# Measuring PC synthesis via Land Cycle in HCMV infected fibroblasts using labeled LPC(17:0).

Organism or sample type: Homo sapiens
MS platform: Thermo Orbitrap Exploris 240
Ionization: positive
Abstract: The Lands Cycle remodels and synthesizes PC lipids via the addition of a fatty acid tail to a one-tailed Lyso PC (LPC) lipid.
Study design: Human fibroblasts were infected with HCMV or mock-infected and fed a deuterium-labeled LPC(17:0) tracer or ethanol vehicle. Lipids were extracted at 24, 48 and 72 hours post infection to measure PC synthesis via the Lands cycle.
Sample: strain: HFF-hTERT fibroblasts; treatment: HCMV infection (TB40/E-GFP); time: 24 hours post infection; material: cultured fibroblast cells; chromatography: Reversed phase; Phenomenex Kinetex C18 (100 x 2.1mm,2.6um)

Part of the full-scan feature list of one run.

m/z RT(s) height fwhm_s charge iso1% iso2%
385.3465 420 8.3e5 4 1 35 -
617.5501 420 7.5e5 7 1 45 -
877.5803 420 6.3e5 8 1 70 -
638.6080 420 5.0e5 6 - - -
834.5246 420 3.7e5 9 - - -
639.6113 420 3.4e5 5 - - -
444.4407 420 3.0e5 3 - - -
786.5040 420 2.2e5 3 - - -
708.5999 421 6.6e5 8 - - -
368.3886 421 5.2e5 5 - - -
819.5724 421 4.1e5 6 1 42 -
449.3963 421 2.9e5 4 - - -
900.5652 421 4.6e5 9 - - -
678.5432 421 3.9e5 11 - - -
812.6053 421 3.0e5 13 - - -
770.5086 421 2.6e5 4 - - -
890.6564 421 2.5e5 5 - - -
816.5052 421 2.5e5 7 - - -
799.5298 422 4.8e5 13 - - -
530.4216 422 3.0e5 9 - - -
743.5874 422 2.7e5 4 - - -
299.2734 422 2.6e5 3 - - -
828.5536 422 2.3e5 14 - - -
965.6165 422 1.9e5 4 - - -
690.5337 422 1.5e5 4 - - -
909.5440 423 3.6e5 4 - - -
792.6106 423 3.4e5 11 - - -
612.1825 423 3.2e5 4 - - -
816.7106 423 2.3e5 3 - - -
339.3453 423 9.6e4 11 - - -
698.2548 423 2.3e5 8 - - -
677.5825 424 7.3e5 7 1 53 -
933.5445 424 6.0e5 6 1 46 -
1488.8911 424 5.9e5 4 1 99 -
418.2589 424 5.1e5 13 - - -
990.7011 424 4.7e5 4 - - -
637.6245 424 4.1e5 3 - - -
558.4870 424 3.8e5 3 - - -
927.5304 424 3.7e5 3 - - -
562.4996 424 3.5e5 3 - - -
826.5594 424 2.8e5 7 - - -
500.2769 424 2.3e5 4 - - -
686.2010 425 5.5e5 28 1 44 -
534.5244 425 4.7e5 3 - - -
624.2360 425 3.4e5 17 - - -
966.7005 425 2.6e5 2 - - -
860.5397 425 2.5e5 10 - - -
1483.9354 425 8.0e5 4 1 79 38
376.2118 426 8.8e5 8 1 28 -
800.5429 426 5.7e5 7 1 50 -
805.5746 426 2.8e5 8 - - -
1309.8356 426 2.8e5 4 - - -
1259.7966 426 7.1e5 5 - - -
678.5068 426 6.4e5 5 1 66 -
786.5036 426 5.2e5 4 - - -
774.5290 426 2.5e5 5 - - -
762.5954 427 8.9e5 7 - - -
436.2693 427 6.5e5 50 1 39 -
702.5075 427 5.8e5 4 1 54 -
724.5776 427 5.5e5 7 - - -
484.2691 427 4.6e5 14 - - -
655.5656 427 3.7e5 6 - - -
915.5949 427 3.6e5 7 1 58 -
937.5774 427 3.3e5 4 - - -
719.6268 427 2.3e5 6 - - -
398.3628 427 2.2e5 6 - - -
798.5264 428 8.8e5 15 - - -
839.5617 428 7.9e5 7 - - -
575.5030 428 6.2e5 5 - - -
209.1173 428 3.8e5 8 - - -
497.3582 428 3.7e5 5 - - -
404.2069 428 3.3e5 15 - - -
827.5594 428 3.3e5 16 - - -
822.5884 428 3.2e5 8 - - -
536.1652 428 2.2e5 11 - - -
359.2046 428 1.9e5 9 - - -
464.2636 428 1.7e5 7 - - -
779.5402 428 3.9e5 7 - - -
788.6039 429 8.3e5 8 - - -
762.5036 429 7.3e5 4 - - -
554.5142 429 7.0e5 3 - - -
802.5583 429 3.5e5 7 - - -
1280.8577 430 7.1e5 2 1 79 -
774.5039 430 3.6e5 12 - - -
810.6812 430 2.7e5 2 - - -
1289.8272 430 2.6e5 4 - - -
814.6041 430 3.1e5 3 - - -
744.4946 431 5.4e5 5 - - -
848.5389 431 5.2e5 8 1 61 -
743.6052 431 4.9e5 6 - - -
704.5572 431 4.1e5 7 - - -
842.6263 431 4.0e5 8 - - -
925.5781 431 6.8e5 4 1 57 -
268.2997 431 5.7e5 3 - - -
903.5956 431 5.4e5 4 1 56 -
803.5590 431 4.2e5 12 - - -
644.5697 431 4.1e5 4 - - -
478.3162 431 4.1e5 26 - - -
764.5579 431 3.7e5 4 - - -
714.5424 431 2.9e5 9 - - -
